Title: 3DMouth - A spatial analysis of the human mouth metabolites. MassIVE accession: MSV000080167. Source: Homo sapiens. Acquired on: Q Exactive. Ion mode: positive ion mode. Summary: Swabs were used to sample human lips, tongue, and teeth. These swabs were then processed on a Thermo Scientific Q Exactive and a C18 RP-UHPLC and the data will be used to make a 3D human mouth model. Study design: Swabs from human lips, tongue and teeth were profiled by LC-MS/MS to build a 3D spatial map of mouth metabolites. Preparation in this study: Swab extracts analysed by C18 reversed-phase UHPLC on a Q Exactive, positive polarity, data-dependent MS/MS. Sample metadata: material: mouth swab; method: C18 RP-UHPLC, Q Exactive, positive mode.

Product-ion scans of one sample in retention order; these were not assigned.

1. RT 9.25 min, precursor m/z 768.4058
[89.060|5; 103.076|100; 104.079|5; 147.047|10; 147.101|25; 149.045|4; 167.055|12; 191.073|3; 207.087|4; 225.043|5; 237.079|7; 299.061|13; 300.062|4; 311.097|5]

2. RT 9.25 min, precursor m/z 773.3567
[87.045|2; 89.060|6; 91.058|3; 95.016|4; 103.076|55; 104.079|3; 133.086|3; 147.047|6; 147.101|12; 225.043|2; 299.061|2; 491.281|3; 773.360|100]

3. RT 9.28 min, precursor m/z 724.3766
[89.060|5; 103.076|100; 104.079|5; 115.076|3; 147.047|4; 147.101|24; 149.045|3; 167.055|10; 181.071|4; 207.087|5; 225.043|5; 237.079|7; 299.061|11; 311.097|5]

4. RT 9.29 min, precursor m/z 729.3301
[87.045|2; 89.060|7; 91.058|3; 95.016|4; 103.076|43; 104.079|3; 133.086|4; 145.068|1; 147.047|4; 147.101|8; 225.043|2; 299.062|2; 447.256|3; 729.334|100]

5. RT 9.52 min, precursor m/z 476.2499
[85.077|4; 111.045|5; 127.077|3; 155.070|97; 156.076|4; 173.081|20; 200.237|100; 201.241|20; 217.107|23; 389.187|11; 433.207|98; 434.211|24]

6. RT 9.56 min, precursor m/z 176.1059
[82.053|45; 93.045|11; 94.053|16; 95.061|32; 108.069|11; 120.056|10; 122.072|10; 134.071|61; 135.067|18; 135.079|100; 136.074|10; 136.086|19; 161.082|13; 176.106|73]

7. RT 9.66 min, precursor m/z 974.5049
[87.045|4; 89.060|9; 91.058|6; 95.016|4; 103.076|100; 104.079|5; 115.076|4; 133.086|4; 147.047|9; 147.102|24; 167.055|8; 191.073|4; 239.095|16; 299.061|10]

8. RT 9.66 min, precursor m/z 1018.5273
[87.045|5; 89.060|11; 91.058|7; 95.016|5; 103.076|100; 104.079|4; 117.091|4; 133.086|6; 147.047|9; 147.102|23; 167.055|8; 225.042|4; 239.095|17; 299.062|10]

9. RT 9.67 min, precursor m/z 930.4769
[87.045|4; 89.060|8; 91.058|6; 95.016|4; 103.076|100; 104.080|5; 133.086|4; 147.047|10; 147.101|25; 167.055|8; 191.073|4; 225.043|4; 239.095|16; 299.061|11]

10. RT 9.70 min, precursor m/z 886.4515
[89.060|7; 91.058|5; 95.016|5; 103.076|100; 104.080|5; 133.086|4; 147.047|11; 147.101|24; 167.055|7; 191.073|4; 225.043|4; 237.079|5; 239.095|14; 299.061|10]

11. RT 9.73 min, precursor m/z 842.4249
[87.045|3; 89.060|7; 91.058|5; 95.016|4; 103.076|100; 104.079|5; 147.047|9; 147.102|24; 167.055|7; 191.073|4; 225.043|4; 237.079|6; 239.095|12; 299.061|10]

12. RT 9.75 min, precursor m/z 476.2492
[85.077|4; 98.985|32; 111.045|10; 155.070|85; 156.075|4; 173.083|21; 200.237|100; 201.244|19; 217.107|19; 389.188|14; 433.206|70; 434.208|19]

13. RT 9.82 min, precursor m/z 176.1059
[82.053|42; 93.045|10; 94.053|15; 95.061|29; 108.069|10; 120.056|9; 134.071|59; 135.067|14; 135.079|100; 136.074|9; 136.086|18; 137.082|9; 161.082|12; 176.106|70]

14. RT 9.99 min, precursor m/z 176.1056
[82.053|36; 93.045|10; 94.053|18; 95.061|29; 108.069|10; 120.056|9; 122.071|10; 134.071|62; 135.067|15; 135.079|100; 136.074|10; 136.086|20; 161.082|11; 176.106|61]

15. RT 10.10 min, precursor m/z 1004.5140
[87.045|4; 89.060|10; 91.058|5; 95.016|5; 103.076|100; 104.080|5; 133.088|5; 147.047|8; 147.101|19; 167.055|4; 225.043|7; 239.095|7; 270.315|6; 299.062|3]

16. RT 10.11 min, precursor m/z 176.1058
[82.053|38; 93.045|10; 94.053|17; 95.061|29; 108.069|10; 120.056|8; 122.071|8; 134.071|58; 135.067|14; 135.079|100; 136.074|10; 136.086|18; 161.082|11; 176.106|63]

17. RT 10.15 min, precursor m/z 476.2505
[111.046|5; 155.070|46; 156.076|6; 173.081|13; 200.237|100; 201.241|24; 217.107|10; 389.186|6; 433.207|39; 434.210|14]

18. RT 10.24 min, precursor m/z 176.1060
[82.053|35; 93.045|10; 94.053|15; 95.061|26; 108.069|9; 122.071|9; 134.071|54; 135.067|13; 135.079|100; 136.074|9; 136.086|17; 137.082|8; 161.082|10; 176.106|60]

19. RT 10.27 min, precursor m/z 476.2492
[111.046|6; 155.070|45; 156.075|3; 173.083|9; 200.237|100; 201.244|22; 217.109|8; 389.184|4; 433.207|44; 434.213|10]

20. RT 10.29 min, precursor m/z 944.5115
[89.060|12; 91.058|6; 95.016|7; 103.076|100; 104.079|5; 133.086|6; 147.047|8; 147.102|20; 167.056|3; 225.043|6; 270.316|9; 299.061|5; 309.280|3; 359.030|4]

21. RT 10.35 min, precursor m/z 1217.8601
[87.045|2; 89.061|8; 95.017|3; 103.076|70; 104.079|3; 117.092|2; 147.101|17; 255.231|2; 269.249|3; 1217.847|100]

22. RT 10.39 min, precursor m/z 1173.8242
[89.061|7; 103.076|63; 104.079|2; 133.086|2; 147.049|4; 147.101|14; 225.045|4; 255.231|8; 269.250|6; 1173.821|100]

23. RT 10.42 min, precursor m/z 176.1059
[82.053|38; 93.045|10; 94.053|17; 95.061|28; 108.069|10; 122.071|9; 134.071|57; 135.067|14; 135.079|100; 136.074|10; 136.086|16; 137.082|8; 161.082|11; 176.106|65]

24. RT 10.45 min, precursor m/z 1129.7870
[89.061|6; 91.059|4; 95.017|4; 103.076|68; 104.080|4; 133.088|4; 147.049|5; 147.102|14; 225.046|5; 255.232|17; 269.248|13; 299.066|4; 1129.795|100]

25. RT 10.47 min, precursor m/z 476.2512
[111.046|6; 155.070|51; 156.076|6; 173.081|14; 200.237|100; 201.241|23; 217.110|9; 389.187|7; 433.207|45; 434.210|11]

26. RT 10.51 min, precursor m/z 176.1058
[82.053|40; 93.045|12; 94.053|18; 95.061|31; 108.069|11; 120.056|8; 122.071|9; 134.071|61; 135.067|16; 135.079|100; 136.074|11; 136.087|20; 161.082|11; 176.106|66]

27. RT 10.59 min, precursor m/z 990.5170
[89.060|10; 91.059|5; 95.016|8; 103.076|100; 104.080|5; 133.088|5; 147.049|6; 147.102|21; 167.057|6; 225.043|7; 253.216|11; 255.235|4; 270.315|22; 309.278|13]

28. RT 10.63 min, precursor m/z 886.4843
[87.045|3; 89.061|10; 91.058|6; 95.016|7; 103.076|100; 104.080|5; 133.086|6; 147.049|6; 147.104|16; 167.058|3; 200.240|5; 225.046|6; 299.063|6; 359.034|3]

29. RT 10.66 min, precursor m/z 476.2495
[111.045|3; 130.161|7; 155.070|63; 173.083|17; 200.237|100; 201.241|21; 217.107|14; 261.137|3; 389.182|11; 433.207|48; 434.211|12]

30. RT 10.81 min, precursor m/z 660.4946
[81.070|5; 89.060|19; 95.086|8; 133.086|13; 184.889|22; 252.876|29; 255.207|6; 255.232|100; 256.235|18; 283.265|7; 309.279|63; 310.282|13; 320.863|23; 388.850|9]

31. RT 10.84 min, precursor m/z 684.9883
[81.070|4; 89.061|4; 90.978|4; 95.086|6; 103.076|5; 255.232|47; 256.235|9; 270.289|5; 270.315|100; 271.319|16; 281.248|5; 283.262|4; 309.279|36; 310.288|9]

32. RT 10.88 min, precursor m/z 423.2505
[116.972|43; 173.013|57; 174.990|83; 176.987|27; 177.005|50; 189.006|99; 191.004|40; 203.021|30; 359.209|100; 360.219|27; 361.206|39; 377.220|82; 379.215|28; 395.230|27]

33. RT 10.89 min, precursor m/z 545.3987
[200.211|3; 200.237|100; 201.241|16; 270.315|36; 271.318|8]

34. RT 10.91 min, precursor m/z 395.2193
[116.972|47; 130.159|47; 158.995|26; 173.011|61; 174.990|91; 177.006|49; 189.006|100; 191.004|27; 203.025|27; 330.820|37; 331.178|91; 334.813|29; 349.189|79; 351.185|26]

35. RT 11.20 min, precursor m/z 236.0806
[113.964|9; 155.070|27; 163.028|12; 169.935|18; 183.915|24; 193.100|8; 201.923|26; 203.939|19; 213.922|100; 214.085|9; 214.927|8; 219.937|12; 231.937|19; 236.080|36]

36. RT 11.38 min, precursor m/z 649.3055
[83.050|4; 91.926|4; 111.045|11; 155.070|100; 173.081|28; 217.107|33; 255.913|4]

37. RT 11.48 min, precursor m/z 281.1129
[89.060|33; 107.072|22; 175.053|15; 193.100|30; 208.887|27; 219.076|100; 220.083|15; 226.897|16; 231.899|49; 236.882|34; 237.087|40; 241.887|26; 253.885|35; 259.894|34]

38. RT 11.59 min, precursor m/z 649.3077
[96.972|4; 111.045|9; 139.917|4; 155.070|100; 156.076|8; 173.083|18; 179.016|5; 217.111|28; 377.893|5]

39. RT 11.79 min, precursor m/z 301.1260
[84.961|6; 155.071|5; 195.897|6; 206.890|12; 224.901|21; 236.881|7; 251.889|33; 254.852|11; 254.893|4; 269.854|4; 277.869|5; 278.841|4; 301.126|100]

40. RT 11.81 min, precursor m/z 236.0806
[155.070|14; 163.030|8; 169.933|16; 173.083|4; 183.912|21; 185.928|5; 201.926|24; 203.938|21; 213.923|100; 214.086|6; 214.926|7; 219.933|9; 231.933|16; 236.081|13]

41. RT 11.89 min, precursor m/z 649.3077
[79.964|5; 111.045|9; 155.072|100; 173.083|25; 217.110|29; 459.403|6; 649.310|19]

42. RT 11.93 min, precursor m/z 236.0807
[155.070|16; 163.028|10; 169.933|17; 173.081|6; 183.912|19; 185.928|5; 201.923|27; 203.938|20; 213.923|100; 214.086|6; 214.927|9; 219.934|10; 231.933|17; 236.080|18]

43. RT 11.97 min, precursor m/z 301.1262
[91.975|3; 118.879|3; 195.000|3; 224.902|4; 251.889|18; 254.851|7; 256.857|3; 260.772|3; 261.859|4; 269.856|5; 277.868|5; 278.873|4; 301.126|100]
